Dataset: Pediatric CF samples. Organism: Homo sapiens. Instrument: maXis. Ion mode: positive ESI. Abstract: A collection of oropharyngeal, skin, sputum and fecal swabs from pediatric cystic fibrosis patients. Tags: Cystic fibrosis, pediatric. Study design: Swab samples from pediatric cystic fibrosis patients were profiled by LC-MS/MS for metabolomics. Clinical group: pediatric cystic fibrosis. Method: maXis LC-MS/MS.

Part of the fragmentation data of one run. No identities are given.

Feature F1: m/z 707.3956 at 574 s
184.0646 | 0.01
224.0260 | 0.01
295.0054 | 0.03
296.0117 | 0.02
297.0093 | 0.03
313.0179 | 0.02
314.0204 | 0.02
315.0196 | 0.01
333.0352 | 0.01
365.1355 | 0.03
366.1416 | 0.01
447.2864 | 0.02
505.2715 | 0.01
522.2090 | 0.01
533.2721 | 0.01
534.2775 | 0.01
577.2613 | 0.05
578.2585 | 0.01
595.2687 | 0.03
596.2737 | 0.01
633.3175 | 0.01
651.3337 | 0.16
652.3401 | 0.04
653.3435 | 0.02
704.5273 | 0.01
705.3845 | 0.03
705.4537 | 0.01
707.3955 | 1.00

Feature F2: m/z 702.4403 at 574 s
117.0947 | 0.04
177.0192 | 0.05
222.0125 | 0.04
223.0223 | 0.13
233.1695 | 0.04
249.0001 | 0.14
251.0191 | 0.05
267.0134 | 0.15
276.9914 | 0.05
285.0185 | 0.03
295.0067 | 1.00
296.0100 | 0.12
311.0029 | 0.05
313.0191 | 0.76
314.0207 | 0.10
323.0758 | 0.05
333.0345 | 0.03
337.1037 | 0.03
351.0684 | 0.09
369.0818 | 0.18
370.0954 | 0.04
379.1386 | 0.03
425.1438 | 0.13
426.1458 | 0.04
427.3089 | 0.03
481.2052 | 0.03
621.4135 | 0.04
679.4536 | 0.04

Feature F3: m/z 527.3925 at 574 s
126.0663 | 0.06
135.0990 | 0.07
164.1521 | 0.07
173.0739 | 0.07
185.0753 | 0.05
197.0817 | 0.08
209.1186 | 0.05
234.1211 | 0.05
243.1180 | 0.08
261.1472 | 0.12
261.2508 | 0.07
265.1564 | 0.05
341.1486 | 0.06
387.2713 | 0.05
397.2935 | 0.07
421.2307 | 0.06
423.2510 | 0.07
487.3466 | 0.05
524.3956 | 0.08
525.3593 | 0.05
525.4102 | 0.05
527.3895 | 1.00

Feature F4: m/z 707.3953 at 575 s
113.0574 | 0.03
175.1306 | 0.03
184.0739 | 0.02
277.2166 | 0.02
287.0309 | 0.02
291.1988 | 0.02
296.0114 | 0.02
297.0126 | 0.02
305.0415 | 0.05
313.0163 | 0.02
315.0268 | 0.05
333.0377 | 0.04
365.1336 | 0.10
366.1312 | 0.03
465.2141 | 0.02
533.2681 | 0.03
539.2790 | 0.02
554.3677 | 0.02
577.2569 | 0.05
578.2620 | 0.03
595.2601 | 0.02
596.2764 | 0.02
651.3297 | 0.15
652.3434 | 0.04
703.4597 | 0.02
705.3828 | 0.07
705.4693 | 0.05
707.3957 | 1.00

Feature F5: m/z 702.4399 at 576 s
117.0935 | 0.06
177.0213 | 0.05
184.0692 | 0.05
189.1144 | 0.06
221.0087 | 0.07
223.0224 | 0.32
239.0213 | 0.06
249.0003 | 0.14
257.0314 | 0.06
267.0106 | 0.21
276.9963 | 0.05
295.0074 | 1.00
296.0104 | 0.19
311.0001 | 0.09
311.2892 | 0.05
313.0183 | 0.81
314.0230 | 0.10
315.0211 | 0.06
323.0914 | 0.05
323.1483 | 0.05
333.0334 | 0.08
351.0692 | 0.05
367.0730 | 0.05
369.0792 | 0.30
370.0851 | 0.05
425.1451 | 0.12
463.1654 | 0.06
702.4459 | 0.22

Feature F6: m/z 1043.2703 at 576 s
115.0740 | 0.35
117.0902 | 0.34
118.0958 | 0.18
157.1245 | 0.22
159.1398 | 0.26
175.1313 | 0.82
215.1599 | 0.22
233.1753 | 0.38
244.1811 | 0.16
270.7020 | 0.23
290.7267 | 0.19
291.2145 | 0.25
302.2053 | 0.31
331.2299 | 0.27
349.2359 | 0.16
358.2657 | 0.24
389.2478 | 0.14
476.8440 | 0.14
560.9137 | 0.18
619.4542 | 0.19
679.4476 | 0.14
732.5517 | 0.14
790.5821 | 0.17
795.5269 | 0.17
853.5922 | 0.15
854.5916 | 0.14
1041.7283 | 0.45
1043.2754 | 1.00

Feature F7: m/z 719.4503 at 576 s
95.0858 | 0.29
228.1198 | 0.22
237.0034 | 0.68
239.0881 | 0.48
246.9872 | 0.26
264.9934 | 0.27
283.0041 | 1.00
293.0610 | 0.36
311.0056 | 0.69
312.1530 | 0.23
321.0602 | 0.44
323.1453 | 0.47
329.0175 | 0.52
337.0920 | 0.38
341.2462 | 0.27
349.1282 | 0.36
367.0622 | 0.24
367.1402 | 0.47
385.0710 | 0.30
397.2309 | 0.22
423.2007 | 0.78
451.1966 | 0.22
525.2743 | 0.35
531.3613 | 0.43
593.3077 | 0.32
667.3300 | 0.91
677.3757 | 0.27
717.4622 | 0.47

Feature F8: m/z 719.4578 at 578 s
159.1214 | 0.19
184.0708 | 0.47
189.1133 | 0.29
237.0026 | 0.36
240.0217 | 0.19
246.9889 | 0.20
264.9964 | 0.33
284.0105 | 0.20
287.0328 | 0.22
305.0483 | 0.19
321.0594 | 0.37
327.0405 | 0.19
329.0189 | 0.22
333.0370 | 0.85
367.1329 | 0.37
389.0936 | 0.39
423.2061 | 0.27
424.2162 | 0.21
441.1341 | 0.20
445.1567 | 0.24
509.3825 | 0.23
519.2354 | 0.33
525.2688 | 0.31
575.2912 | 0.47
667.3323 | 0.65
717.5190 | 0.27
717.5461 | 0.28
719.4676 | 1.00

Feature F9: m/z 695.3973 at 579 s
108.0863 | 0.05
113.0622 | 0.04
117.0940 | 0.07
133.0844 | 0.05
177.0935 | 0.06
189.1591 | 0.05
193.1221 | 0.07
195.1168 | 0.04
223.1767 | 0.05
227.1205 | 0.05
343.2206 | 0.04
343.2655 | 0.04
361.2535 | 0.05
379.2735 | 0.05
419.2170 | 0.06
507.3472 | 0.04
509.2532 | 0.04
537.2642 | 0.06
593.3253 | 0.13
594.3315 | 0.04
619.2966 | 0.04
621.3229 | 0.13
639.3422 | 0.11
640.3340 | 0.04
693.3846 | 0.14
693.4570 | 0.09
693.4977 | 0.11
695.3995 | 1.00

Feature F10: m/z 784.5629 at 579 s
117.0895 | 0.57
175.1317 | 0.59
176.1348 | 0.17
184.0741 | 1.00
186.1234 | 0.29
233.1748 | 0.51
291.2127 | 0.29
291.7156 | 0.15
302.2065 | 0.26
331.2042 | 0.32
349.2575 | 0.15
389.2487 | 0.14
389.2943 | 0.18
447.2938 | 0.54
465.3464 | 0.17
487.3242 | 0.28
506.3356 | 0.18
563.3830 | 0.18
621.4116 | 0.17
679.4739 | 0.21
737.4946 | 0.19
780.5562 | 0.17
781.4733 | 0.17
781.5248 | 0.19
781.5590 | 0.17
782.5098 | 0.19
782.5551 | 0.38
784.5602 | 0.38

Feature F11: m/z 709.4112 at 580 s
251.1257 | 0.01
297.0237 | 0.02
298.0222 | 0.01
315.0299 | 0.01
316.0366 | 0.01
317.0370 | 0.01
337.1035 | 0.01
365.1317 | 0.03
366.1422 | 0.01
475.1898 | 0.01
505.2801 | 0.01
521.1964 | 0.01
523.2142 | 0.01
577.2623 | 0.03
578.2688 | 0.01
579.2831 | 0.02
580.2745 | 0.02
595.2728 | 0.01
597.2800 | 0.01
607.3416 | 0.02
633.3239 | 0.01
651.3333 | 0.08
652.3410 | 0.03
653.3468 | 0.13
654.3514 | 0.03
706.4884 | 0.01
707.3958 | 0.59
709.4119 | 1.00

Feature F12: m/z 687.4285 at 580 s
179.0324 | 0.05
197.0455 | 0.10
207.0264 | 0.12
211.0235 | 0.12
223.0195 | 0.14
225.0385 | 0.10
229.0351 | 0.04
230.9970 | 0.04
248.9984 | 0.05
251.0189 | 0.14
255.0104 | 0.07
267.0139 | 0.07
269.0288 | 0.07
283.0026 | 0.05
295.0063 | 0.20
297.0233 | 1.00
298.0333 | 0.07
301.0201 | 0.09
313.0172 | 0.11
315.0330 | 0.75
323.1412 | 0.05
357.0742 | 0.06
371.0959 | 0.14
372.0893 | 0.04
427.1515 | 0.06
428.1576 | 0.05
684.4348 | 0.04
687.4337 | 0.09

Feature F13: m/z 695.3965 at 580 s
123.0796 | 0.03
194.0244 | 0.03
227.1219 | 0.06
233.1852 | 0.03
255.0098 | 0.04
279.1533 | 0.03
287.2058 | 0.02
422.2248 | 0.03
447.2863 | 0.03
465.2006 | 0.03
493.2871 | 0.03
519.2430 | 0.02
521.2825 | 0.08
565.2843 | 0.04
593.3265 | 0.11
594.3485 | 0.04
621.3301 | 0.03
622.3229 | 0.05
625.3618 | 0.03
639.3273 | 0.03
639.3563 | 0.03
640.3501 | 0.03
692.4907 | 0.02
693.3751 | 0.03
693.4429 | 0.03
693.5356 | 0.03
693.5759 | 0.03
695.3945 | 1.00

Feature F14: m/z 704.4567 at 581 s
223.0211 | 0.07
225.0377 | 0.13
249.0010 | 0.10
251.0181 | 0.05
267.0152 | 0.10
269.0273 | 0.06
279.0109 | 0.04
295.0080 | 0.21
296.0138 | 0.04
297.0231 | 1.00
298.0282 | 0.10
313.0166 | 0.16
314.0200 | 0.03
315.0338 | 0.96
316.0377 | 0.11
323.0760 | 0.08
333.0423 | 0.06
353.0915 | 0.03
365.1322 | 0.03
369.0788 | 0.06
371.0967 | 0.20
372.0984 | 0.04
379.1407 | 0.04
425.1443 | 0.04
427.1590 | 0.15
483.2216 | 0.06
577.2559 | 0.04
651.3372 | 0.12

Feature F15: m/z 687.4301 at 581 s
179.0303 | 0.05
183.0291 | 0.03
207.0246 | 0.05
208.0341 | 0.03
223.0200 | 0.08
225.0378 | 0.24
241.0434 | 0.02
248.9996 | 0.11
251.0180 | 0.14
251.0508 | 0.02
267.0152 | 0.05
269.0308 | 0.05
276.9934 | 0.03
279.0124 | 0.03
295.0041 | 0.08
296.0142 | 0.03
297.0240 | 1.00
298.0238 | 0.11
301.0256 | 0.05
313.0230 | 0.03
315.0333 | 0.65
315.0818 | 0.03
316.0410 | 0.11
357.0829 | 0.03
371.0972 | 0.09
427.1532 | 0.03
428.1595 | 0.03
685.4850 | 0.03

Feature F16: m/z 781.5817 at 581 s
117.0920 | 0.42
157.1221 | 0.28
159.1371 | 0.17
175.1312 | 1.00
176.1374 | 0.10
184.0707 | 0.17
186.1247 | 0.21
204.1584 | 0.14
215.1438 | 0.31
233.1748 | 0.89
234.1780 | 0.12
244.1648 | 0.20
251.1880 | 0.10
273.1831 | 0.20
291.2158 | 0.25
309.2227 | 0.13
349.2550 | 0.30
360.2496 | 0.11
389.2494 | 0.24
407.3049 | 0.20
425.3135 | 0.13
447.2912 | 0.30
465.3414 | 0.17
505.3375 | 0.20
563.3755 | 0.20
621.4160 | 0.22
679.4597 | 0.20
779.4563 | 0.20

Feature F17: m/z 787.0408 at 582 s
117.0895 | 0.22
157.1014 | 0.08
157.1208 | 0.19
175.1340 | 0.18
184.0729 | 0.23
186.1231 | 0.26
215.1442 | 0.10
233.1759 | 0.13
244.1664 | 0.16
302.7050 | 0.09
313.1984 | 0.10
331.2097 | 0.10
389.2520 | 0.15
447.2923 | 0.27
448.2975 | 0.09
487.3200 | 0.09
503.3174 | 0.08
505.3341 | 0.23
506.3446 | 0.09
561.3630 | 0.09
563.3741 | 0.17
621.4131 | 0.11
679.4631 | 0.12
783.5689 | 0.08
784.0685 | 0.15
784.5674 | 0.26
785.0590 | 0.18
787.0402 | 1.00

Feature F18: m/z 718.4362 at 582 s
237.0077 | 0.06
239.0167 | 0.06
239.0878 | 0.32
255.0083 | 0.13
264.9991 | 0.09
267.0875 | 0.22
268.0865 | 0.06
283.0046 | 0.09
292.9916 | 0.06
293.0680 | 0.07
295.1520 | 0.23
311.0051 | 0.19
311.0748 | 0.14
321.0584 | 0.07
323.1487 | 0.38
324.1430 | 0.11
337.1106 | 0.08
349.1258 | 0.13
367.1387 | 0.31
395.1341 | 0.16
395.2094 | 0.11
397.2164 | 0.17
423.2001 | 1.00
424.2000 | 0.13
451.1918 | 0.07
497.2736 | 0.26
498.2805 | 0.12
525.2675 | 0.25

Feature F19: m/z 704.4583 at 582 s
207.0258 | 0.03
223.0233 | 0.07
225.0371 | 0.12
249.0077 | 0.10
251.0199 | 0.08
267.0124 | 0.10
268.0172 | 0.04
269.0295 | 0.03
295.0083 | 0.25
296.0126 | 0.04
297.0234 | 1.00
298.0276 | 0.11
313.0184 | 0.13
315.0343 | 0.85
316.0383 | 0.13
317.0387 | 0.03
323.0746 | 0.03
333.0392 | 0.11
337.1047 | 0.06
353.0814 | 0.05
365.1332 | 0.03
369.0814 | 0.06
371.0958 | 0.10
372.0977 | 0.04
427.1620 | 0.09
428.1654 | 0.03
577.2621 | 0.04
651.3326 | 0.13

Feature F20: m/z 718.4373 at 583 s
237.0025 | 0.10
239.0895 | 0.33
240.0922 | 0.07
255.0143 | 0.12
264.9985 | 0.08
267.0849 | 0.21
283.0128 | 0.12
293.0645 | 0.25
295.1535 | 0.24
301.0178 | 0.07
311.0026 | 0.13
311.0742 | 0.17
323.1480 | 0.48
324.1547 | 0.14
333.0344 | 0.08
339.0700 | 0.10
349.1274 | 0.12
367.1387 | 0.35
395.1328 | 0.09
395.2045 | 0.07
397.2238 | 0.18
423.1268 | 0.06
423.2014 | 1.00
424.2060 | 0.19
497.2734 | 0.33
498.2752 | 0.12
525.2679 | 0.22
667.3274 | 0.07

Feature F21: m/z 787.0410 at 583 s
115.0759 | 0.08
117.0904 | 0.17
157.1189 | 0.13
175.1313 | 0.22
184.0719 | 0.14
186.1232 | 0.32
197.1142 | 0.06
215.1436 | 0.08
233.1747 | 0.15
244.1644 | 0.15
251.1850 | 0.06
273.1862 | 0.16
291.2121 | 0.09
302.2080 | 0.06
331.2121 | 0.12
389.2501 | 0.18
447.2951 | 0.22
448.2985 | 0.06
505.3332 | 0.16
563.3765 | 0.17
564.3787 | 0.07
621.4161 | 0.19
679.4630 | 0.11
737.4927 | 0.09
784.0571 | 0.17
784.5573 | 0.25
785.0607 | 0.10
787.0434 | 1.00

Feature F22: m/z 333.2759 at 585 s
105.0338 | 1.00
105.0646 | 0.05
106.0733 | 0.06
118.0757 | 0.08
149.0611 | 0.77
150.0611 | 0.16
331.2010 | 0.06

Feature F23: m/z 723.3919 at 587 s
83.0885 | 0.01
239.0953 | 0.01
240.0900 | 0.01
247.0547 | 0.01
283.2715 | 0.01
297.1678 | 0.01
323.1469 | 0.02
324.1598 | 0.01
367.1379 | 0.02
368.1378 | 0.01
423.2004 | 0.01
425.2045 | 0.01
465.1988 | 0.01
466.2101 | 0.01
521.2789 | 0.02
537.1973 | 0.01
555.2000 | 0.01
593.2478 | 0.02
593.3187 | 0.01
599.3843 | 0.01
611.2671 | 0.05
612.2591 | 0.01
667.3302 | 0.14
668.3307 | 0.04
669.3284 | 0.01
721.4039 | 0.01
721.5017 | 0.01
723.3918 | 1.00

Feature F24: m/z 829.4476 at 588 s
91.0546 | 0.05
115.0739 | 0.05
129.0547 | 0.06
180.9894 | 0.05
192.1468 | 0.05
193.1407 | 0.05
197.1664 | 0.06
211.1348 | 0.07
233.1727 | 0.05
233.2286 | 0.04
295.2167 | 0.05
309.2856 | 0.09
331.2356 | 0.04
349.2392 | 0.05
352.2205 | 0.05
365.1412 | 0.09
395.2957 | 0.05
483.3735 | 0.05
485.3821 | 0.05
519.3530 | 0.06
593.3151 | 0.04
700.3159 | 0.04
756.3823 | 0.06
826.5709 | 0.08
826.6093 | 0.11
827.4869 | 0.07
827.5809 | 0.08
829.4460 | 1.00

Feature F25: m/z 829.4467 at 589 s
171.1385 | 0.04
181.1238 | 0.04
215.1583 | 0.04
310.2206 | 0.05
310.2865 | 0.06
315.0954 | 0.10
317.1313 | 0.05
327.1112 | 0.05
366.1354 | 0.07
373.1889 | 0.04
385.1171 | 0.04
395.3637 | 0.04
407.2034 | 0.09
503.3463 | 0.04
535.2488 | 0.04
603.1907 | 0.04
622.4841 | 0.05
755.3829 | 0.05
757.5767 | 0.05
758.5701 | 0.04
773.3953 | 0.11
825.5341 | 0.05
825.6097 | 0.06
826.6097 | 0.06
826.6502 | 0.07
827.5122 | 0.12
827.6021 | 0.13
829.4451 | 1.00

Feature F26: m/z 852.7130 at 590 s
117.0940 | 0.07
131.0883 | 0.06
184.1003 | 0.07
195.0996 | 0.06
199.1285 | 0.10
200.1139 | 0.06
222.1378 | 0.06
269.2269 | 0.06
277.2134 | 0.07
279.1955 | 0.06
283.2643 | 1.00
284.2649 | 0.31
286.3337 | 0.06
319.1796 | 0.07
327.2927 | 0.08
366.1427 | 0.08
371.3140 | 0.07
383.0423 | 0.07
508.3773 | 0.07
511.3078 | 0.06
577.3676 | 0.07
593.3434 | 0.06
614.4687 | 0.07
848.6987 | 0.06
849.4620 | 0.07
849.6010 | 0.08
849.6701 | 0.10
852.7117 | 0.31

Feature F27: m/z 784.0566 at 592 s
99.0790 | 0.27
101.0976 | 0.25
115.0736 | 0.33
117.0907 | 0.79
157.1204 | 0.49
166.1301 | 0.19
175.1295 | 1.00
184.0715 | 0.65
185.1129 | 0.31
186.1242 | 0.25
215.1488 | 0.32
233.1737 | 0.76
244.1639 | 0.21
270.7056 | 0.19
291.2149 | 0.33
302.2089 | 0.18
331.2207 | 0.19
389.2480 | 0.19
447.2946 | 0.28
505.3284 | 0.33
563.3751 | 0.40
606.5428 | 0.23
621.4091 | 0.22
624.5605 | 0.22
737.5084 | 0.22
780.4465 | 0.38
781.4706 | 0.24
784.0633 | 0.57

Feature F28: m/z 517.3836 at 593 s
142.0757 | 0.07
151.0772 | 0.08
171.0762 | 0.08
180.1445 | 0.07
233.1098 | 0.20
234.1298 | 0.08
235.1245 | 0.06
237.1875 | 0.05
243.9706 | 0.05
261.1456 | 1.00
262.1367 | 0.09
263.1593 | 0.07
370.2694 | 0.08

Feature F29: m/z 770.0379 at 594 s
87.0428 | 1.00
117.0912 | 0.30
175.1299 | 0.60
184.0725 | 0.41
200.1237 | 0.48
215.1640 | 0.43
233.1772 | 0.50
258.1629 | 0.47
279.1807 | 0.29
282.7158 | 0.25
291.2130 | 0.42
314.7254 | 0.29
316.1963 | 0.27
341.2000 | 0.28
342.7450 | 0.25
363.2088 | 0.25
365.1349 | 0.25
423.1346 | 0.27
470.3394 | 0.30
505.3448 | 0.28
585.3900 | 0.25
609.3112 | 0.30
737.4930 | 0.29
766.4489 | 0.44
766.5413 | 0.27
767.4578 | 0.31
767.5499 | 0.67
768.4818 | 0.27

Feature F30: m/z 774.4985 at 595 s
115.0743 | 0.13
184.0726 | 0.24
277.0678 | 0.16
321.0621 | 0.29
333.1370 | 0.16
337.1021 | 0.17
349.0570 | 0.25
349.1281 | 0.16
350.0535 | 0.19
367.0621 | 0.54
368.0689 | 0.17
377.1268 | 0.28
395.1311 | 0.19
405.1850 | 0.18
406.1204 | 0.15
423.1302 | 0.40
433.1842 | 0.21
451.1906 | 0.23
452.2058 | 0.19
479.1908 | 0.52
479.2545 | 0.22
480.2628 | 0.15
507.2518 | 0.19
581.3310 | 0.16
621.4144 | 0.17
771.5078 | 1.00
772.0126 | 0.50
772.5156 | 0.67

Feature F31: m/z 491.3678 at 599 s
105.0709 | 0.06
123.0427 | 0.05
125.0603 | 0.07
145.1021 | 0.10
147.0821 | 0.07
149.1011 | 0.08
155.1055 | 0.10
214.0793 | 0.08
235.1295 | 0.22
236.1352 | 0.07
259.1994 | 0.05
381.7974 | 0.06
412.8927 | 0.05
444.3461 | 0.05
489.2392 | 0.05
489.2940 | 0.05
489.3437 | 0.10
491.3690 | 1.00

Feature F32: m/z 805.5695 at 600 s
115.0748 | 0.26
117.0907 | 0.36
133.0852 | 0.15
157.1245 | 0.35
175.1314 | 0.69
233.1722 | 1.00
244.1596 | 0.12
251.1853 | 0.18
273.1837 | 0.26
273.2119 | 0.12
283.2607 | 0.37
291.2162 | 0.33
309.2229 | 0.18
349.2541 | 0.30
365.1352 | 0.13
366.1360 | 0.13
367.2777 | 0.12
389.2379 | 0.14
425.3045 | 0.13
429.2993 | 0.15
447.2904 | 0.17
491.3729 | 0.19
505.3234 | 0.18
563.3755 | 0.21
624.5540 | 0.13
732.5349 | 0.15
737.5020 | 0.17
795.5446 | 0.14

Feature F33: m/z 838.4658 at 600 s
103.0391 | 0.19
115.0720 | 0.13
163.0690 | 0.11
227.2076 | 0.10
275.1984 | 0.10
309.2797 | 0.44
310.2809 | 0.47
311.2950 | 0.14
323.1470 | 0.10
375.2021 | 0.09
389.2778 | 0.11
395.2107 | 0.09
401.3046 | 0.09
506.3586 | 0.09
534.3843 | 0.14
627.4543 | 0.15
735.3967 | 0.23
737.4161 | 0.09
770.5406 | 0.10
781.4090 | 0.17
834.6599 | 0.18
834.7130 | 0.10
835.4552 | 0.10
835.5833 | 0.11
835.7267 | 0.15
836.5733 | 0.12
836.6193 | 0.10
838.4592 | 1.00

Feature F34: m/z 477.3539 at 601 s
81.0691 | 0.06
97.1033 | 0.07
122.1026 | 0.05
133.1011 | 0.04
145.0952 | 0.04
149.0959 | 0.07
151.1063 | 0.04
153.1274 | 0.06
154.0921 | 0.06
159.1350 | 0.06
161.1332 | 0.11
173.1030 | 0.05
187.1153 | 0.04
211.1454 | 0.04
217.1503 | 0.05
219.0972 | 0.04
219.1358 | 0.05
221.1289 | 0.06
226.1681 | 0.07
251.0387 | 0.06
255.2140 | 0.05
261.2154 | 0.06
281.2224 | 0.05
337.1235 | 0.07
415.3187 | 0.05
460.3477 | 0.05
475.3402 | 0.07
477.3553 | 1.00

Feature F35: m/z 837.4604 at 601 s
133.0860 | 0.10
158.9674 | 0.05
161.0589 | 0.05
173.1293 | 0.04
175.1332 | 0.05
229.1337 | 0.05
309.2766 | 0.27
310.2836 | 0.20
311.2793 | 0.06
337.1073 | 0.06
365.1301 | 0.04
491.3681 | 0.07
492.2733 | 0.04
533.3621 | 0.06
667.3297 | 0.04
736.4013 | 0.05
771.5176 | 0.04
781.3903 | 0.08
795.5251 | 0.05
833.6086 | 0.06
833.6705 | 0.06
834.5547 | 0.07
834.6359 | 0.12
834.6853 | 0.08
835.4209 | 0.08
835.6001 | 0.12
835.6888 | 0.05
837.4601 | 1.00

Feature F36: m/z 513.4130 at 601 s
90.9783 | 0.06
131.0862 | 0.07
135.1192 | 0.07
145.1019 | 0.06
181.1563 | 0.05
195.9735 | 0.05
211.1291 | 0.05
215.1263 | 0.04
229.0801 | 0.04
231.0987 | 0.05
233.7520 | 0.04
255.1527 | 0.07
283.2564 | 0.06
349.2693 | 0.04
366.1352 | 0.05
438.2816 | 0.04
438.3296 | 0.04
443.3519 | 0.04
492.4345 | 0.05
511.3653 | 0.07
513.4107 | 1.00

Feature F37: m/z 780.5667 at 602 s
117.0908 | 0.63
133.0827 | 0.37
141.1661 | 0.25
175.1315 | 1.00
176.1355 | 0.28
184.0712 | 0.83
186.1211 | 0.27
215.1567 | 0.40
233.1726 | 0.62
253.8486 | 0.31
291.2119 | 0.49
323.2586 | 0.31
337.1000 | 0.38
365.1395 | 0.27
382.3549 | 0.27
409.2670 | 0.30
425.3216 | 0.27
441.3342 | 0.35
447.2992 | 0.34
465.3686 | 0.46
493.8943 | 0.25
505.3266 | 0.26
732.5454 | 0.26
776.4850 | 0.33
777.4088 | 0.34
777.4609 | 0.52
777.5432 | 0.27
777.6133 | 0.71

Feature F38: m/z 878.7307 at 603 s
117.0919 | 0.09
127.1473 | 0.07
176.1627 | 0.09
177.1097 | 0.08
228.2399 | 0.08
229.1448 | 0.09
239.1277 | 0.08
267.2150 | 0.07
271.2659 | 0.14
281.1313 | 0.07
309.2773 | 1.00
310.2771 | 0.21
317.2041 | 0.08
327.2042 | 0.08
335.2892 | 0.10
365.1286 | 0.08
451.3601 | 0.09
481.3641 | 0.09
533.3792 | 0.24
534.3948 | 0.08
535.3833 | 0.08
679.5998 | 0.09
736.5198 | 0.08
810.5904 | 0.08
874.5964 | 0.08
875.6279 | 0.08
876.6688 | 0.09
878.7191 | 0.43

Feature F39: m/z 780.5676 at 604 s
99.0799 | 0.37
117.0920 | 0.34
175.1338 | 0.32
186.1263 | 0.23
215.1585 | 0.28
233.1743 | 0.60
291.2145 | 0.43
331.2566 | 0.23
337.1013 | 1.00
349.2614 | 0.32
360.2446 | 0.27
365.1373 | 0.32
389.2406 | 0.38
455.2783 | 0.23
465.3605 | 0.67
467.8027 | 0.24
497.3319 | 0.23
563.3875 | 0.29
584.4290 | 0.26
631.4260 | 0.25
705.3882 | 0.40
777.5045 | 0.34
777.6506 | 0.26
778.5117 | 0.44
778.5972 | 0.44
778.6389 | 0.54
779.0189 | 0.23
780.5664 | 0.42

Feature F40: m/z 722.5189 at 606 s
95.1004 | 0.22
99.0795 | 0.35
117.0843 | 0.29
157.1173 | 0.27
175.1316 | 0.37
206.1421 | 0.40
227.1269 | 0.25
233.1721 | 0.37
233.2121 | 0.23
273.1802 | 0.24
273.2123 | 0.23
283.2638 | 1.00
291.2188 | 0.25
389.2497 | 0.27
389.2781 | 0.21
397.3750 | 0.25
447.2956 | 0.32
505.3375 | 0.42
563.3809 | 0.39
619.4177 | 0.21
621.4102 | 0.28
622.4260 | 0.37
679.4406 | 0.22
704.5958 | 0.26
719.4975 | 0.59
720.4936 | 0.28
720.6363 | 0.40
722.5189 | 0.63

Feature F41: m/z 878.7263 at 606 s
111.1175 | 0.11
115.0707 | 0.07
177.1147 | 0.07
184.0712 | 0.07
213.1780 | 0.07
231.1464 | 0.07
274.2752 | 0.08
309.2783 | 0.98
310.2833 | 0.18
390.2506 | 0.08
441.3683 | 0.07
451.3516 | 1.00
452.3462 | 0.15
453.3629 | 0.11
453.9387 | 0.07
469.3676 | 0.70
470.3655 | 0.07
483.3226 | 0.08
535.3735 | 0.08
539.4018 | 0.08
605.3228 | 0.07
631.2175 | 0.07
808.6030 | 0.11
809.5911 | 0.07
875.5864 | 0.11
876.4766 | 0.07
876.6160 | 0.08
878.7267 | 0.31

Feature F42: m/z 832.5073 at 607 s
133.0879 | 0.17
279.0922 | 0.11
309.2758 | 0.90
310.2814 | 0.17
335.1565 | 0.18
339.0322 | 0.15
350.9980 | 0.27
351.0703 | 0.11
367.0292 | 0.10
369.0085 | 0.24
377.0849 | 0.11
381.1486 | 0.13
407.1348 | 0.19
433.1482 | 0.10
435.1962 | 0.11
436.2053 | 0.15
451.1562 | 0.12
453.1344 | 0.13
481.2096 | 0.26
482.2141 | 0.20
537.2667 | 1.00
538.2689 | 0.23
583.2939 | 0.14
611.3345 | 0.17
639.3317 | 0.82
640.3400 | 0.43
829.5505 | 0.11
829.6298 | 0.18

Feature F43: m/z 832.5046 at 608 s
279.0882 | 0.13
295.0074 | 0.09
309.2795 | 0.87
310.2843 | 0.10
323.0795 | 0.10
351.0699 | 0.13
353.1603 | 0.12
367.0301 | 0.18
377.0898 | 0.11
379.1447 | 0.09
381.1547 | 0.16
397.0726 | 0.10
407.1294 | 0.23
435.1249 | 0.11
435.2014 | 0.32
437.2193 | 0.12
453.1492 | 0.10
481.2056 | 0.26
482.1976 | 0.09
509.2090 | 0.10
509.2745 | 0.12
537.2705 | 1.00
538.2711 | 0.28
539.2793 | 0.13
611.3352 | 0.10
639.3344 | 0.81
640.3361 | 0.27
829.6627 | 0.09

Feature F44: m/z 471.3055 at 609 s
95.0600 | 0.06
139.1115 | 0.06
171.1045 | 0.08
178.1196 | 0.07
183.1123 | 0.08
202.1641 | 0.07
243.0905 | 0.09
259.1414 | 0.10
351.1898 | 0.08
401.2959 | 0.12
411.2683 | 0.08
439.3576 | 0.08
463.4561 | 0.07
469.3643 | 0.07
469.4080 | 0.08
471.3034 | 1.00

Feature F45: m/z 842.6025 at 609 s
117.0903 | 0.19
157.1225 | 0.12
175.1312 | 0.28
176.1335 | 0.11
233.1736 | 0.28
251.1839 | 0.08
273.1842 | 0.11
291.2133 | 0.13
302.2099 | 0.10
331.2372 | 0.10
389.2508 | 0.09
407.3017 | 0.11
447.3061 | 0.15
505.3343 | 0.13
563.3782 | 0.14
621.4185 | 0.19
727.4216 | 0.13
831.6091 | 0.09
838.4633 | 1.00
839.4622 | 0.72
839.5383 | 0.11
839.5858 | 0.13
839.6476 | 0.32
840.1312 | 0.10
840.4638 | 0.20
840.5689 | 0.11
840.6655 | 0.20
842.6069 | 0.29

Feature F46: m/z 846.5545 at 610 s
118.0912 | 0.05
125.0975 | 0.05
147.0424 | 0.05
157.1207 | 0.09
159.1186 | 0.05
233.1785 | 0.05
331.2045 | 0.07
349.2539 | 0.05
355.0302 | 0.71
356.0318 | 0.08
373.0340 | 0.05
389.2517 | 0.05
411.0933 | 0.13
447.2917 | 0.07
485.1599 | 0.07
541.2343 | 0.08
549.2861 | 0.04
561.3524 | 0.05
563.3907 | 0.04
597.2881 | 0.07
622.4192 | 0.09
679.4573 | 0.10
680.4684 | 0.07
738.4782 | 0.05
842.5942 | 0.06
844.0726 | 0.05
844.5780 | 1.00
844.9231 | 0.04

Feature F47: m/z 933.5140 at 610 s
99.0427 | 0.05
151.1193 | 0.06
173.1286 | 0.05
183.0985 | 0.05
216.0887 | 0.05
233.1707 | 0.06
417.1129 | 0.05
425.1492 | 0.06
434.1924 | 0.07
437.0905 | 0.05
449.0655 | 0.07
523.1273 | 0.07
539.1267 | 0.05
541.1345 | 0.08
547.3983 | 0.06
589.4092 | 0.05
591.2885 | 0.05
710.3353 | 0.08
725.4766 | 0.05
729.3497 | 0.06
849.0402 | 0.06
851.5678 | 0.05
928.7194 | 0.05
929.4631 | 0.05
929.6939 | 0.05
930.6368 | 0.06
931.5021 | 0.07
933.5194 | 1.00

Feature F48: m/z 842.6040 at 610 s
99.0808 | 0.21
115.0746 | 0.25
117.0906 | 0.50
157.1231 | 0.55
175.1329 | 1.00
186.1248 | 0.50
215.1575 | 0.31
233.1756 | 0.77
244.1638 | 0.36
273.1867 | 0.56
291.2148 | 0.31
302.2071 | 0.26
349.2589 | 0.26
389.2526 | 0.34
407.2984 | 0.21
465.3330 | 0.26
505.3293 | 0.22
563.3798 | 0.46
621.4125 | 0.35
679.4590 | 0.27
737.5016 | 0.23
838.4628 | 0.86
839.4557 | 0.45
839.6363 | 0.30
840.1239 | 0.24
840.4686 | 0.22
840.6607 | 0.21
842.6058 | 0.81

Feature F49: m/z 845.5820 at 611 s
99.0807 | 0.21
117.0916 | 0.19
157.1215 | 0.15
175.1332 | 0.30
186.1201 | 0.13
206.1405 | 0.17
215.1482 | 0.17
233.1757 | 0.35
244.1638 | 0.43
273.1801 | 0.16
291.2148 | 0.23
302.2080 | 0.21
389.2504 | 0.25
447.2980 | 0.21
448.2940 | 0.14
505.3337 | 0.24
563.3745 | 0.26
621.4175 | 0.27
679.4627 | 0.44
727.4219 | 0.30
728.4299 | 0.12
737.5013 | 0.24
795.5547 | 0.15
842.1044 | 0.46
842.6098 | 0.52
843.1042 | 0.33
843.6072 | 0.26
845.5838 | 1.00

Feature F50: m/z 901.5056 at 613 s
153.0565 | 0.02
195.1039 | 0.02
283.2619 | 0.07
284.2765 | 0.03
285.2672 | 0.03
309.2798 | 0.03
319.2258 | 0.02
351.1939 | 0.02
389.1528 | 0.03
407.3044 | 0.02
475.1736 | 0.03
477.1447 | 0.03
477.3677 | 0.02
507.1320 | 0.02
533.2109 | 0.03
600.4268 | 0.03
634.4893 | 0.02
635.3454 | 0.03
738.5287 | 0.02
827.4444 | 0.02
835.5599 | 0.02
897.6722 | 0.04
897.7423 | 0.04
898.6671 | 0.03
899.4930 | 0.04
899.5626 | 0.02
899.6433 | 0.04
901.5042 | 1.00

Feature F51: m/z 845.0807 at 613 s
117.0912 | 0.10
157.1211 | 0.10
175.1330 | 0.14
186.1233 | 0.21
206.1388 | 0.05
215.1443 | 0.20
233.1711 | 0.11
244.1658 | 0.17
273.1859 | 0.19
291.2147 | 0.07
302.2055 | 0.18
331.2257 | 0.09
360.2469 | 0.07
389.2534 | 0.12
447.2920 | 0.12
505.3318 | 0.14
506.3379 | 0.05
563.3755 | 0.13
621.4246 | 0.11
622.4203 | 0.06
679.4609 | 0.12
737.4975 | 0.12
738.4992 | 0.06
795.5385 | 0.06
842.1026 | 0.24
842.6011 | 0.51
843.1031 | 0.24
845.0797 | 1.00
